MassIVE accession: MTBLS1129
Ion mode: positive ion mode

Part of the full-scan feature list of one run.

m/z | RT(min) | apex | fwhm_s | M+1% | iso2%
796.629 | 10.61 | 2.9e4 | 2 | 48 | -
716.518 | 10.61 | 2.8e4 | 2 | - | -
763.608 | 10.61 | 2.8e4 | 2 | - | -
414.285 | 10.61 | 2.7e4 | 3 | - | -
575.503 | 10.61 | 2.6e4 | 3 | 46 | -
720.558 | 10.61 | 2.4e4 | 2 | - | -
594.483 | 10.61 | 2.3e4 | 2 | 49 | -
425.282 | 10.61 | 2.0e4 | 2 | 71 | -
601.515 | 10.61 | 2.0e4 | 2 | 36 | -
339.218 | 10.61 | 2.0e4 | 2 | - | -
405.791 | 10.61 | 1.9e4 | 2 | 53 | -
450.734 | 10.61 | 1.9e4 | 2 | - | -
364.264 | 10.61 | 1.8e4 | 2 | - | -
752.049 | 10.61 | 1.7e4 | 2 | - | -
381.743 | 10.61 | 1.6e4 | 2 | - | -
689.556 | 10.61 | 1.5e4 | 2 | - | -
394.759 | 10.61 | 1.4e4 | 3 | - | -
378.763 | 10.61 | 1.4e4 | 2 | - | -
385.280 | 10.61 | 1.3e4 | 2 | - | -
383.787 | 10.61 | 1.3e4 | 2 | - | -
806.087 | 10.61 | 1.2e4 | 2 | - | -
331.842 | 10.61 | 1.2e4 | 2 | - | -
721.584 | 10.61 | 1.2e4 | 1 | - | -
346.258 | 10.61 | 1.1e4 | 2 | - | -
294.163 | 10.61 | 1.1e4 | 1 | - | -
360.219 | 10.61 | 9.4e3 | 2 | - | -
820.611 | 10.61 | 9.0e3 | 2 | - | -
422.229 | 10.61 | 8.9e3 | 2 | - | -
528.722 | 10.61 | 8.9e3 | 1 | - | -
322.210 | 10.61 | 8.9e3 | 2 | - | -
414.740 | 10.61 | 8.8e3 | 2 | - | -
838.612 | 10.61 | 8.6e3 | 2 | - | -
692.551 | 10.61 | 8.1e3 | 1 | - | -
549.487 | 10.61 | 8.0e3 | 3 | - | -
404.289 | 10.61 | 7.9e3 | 2 | - | -
418.326 | 10.61 | 7.7e3 | 2 | - | -
564.402 | 10.61 | 7.6e3 | 1 | - | -
311.190 | 10.61 | 7.4e3 | 2 | - | -
379.758 | 10.61 | 7.4e3 | 3 | - | -
159.946 | 10.61 | 7.0e3 | 1 | - | -
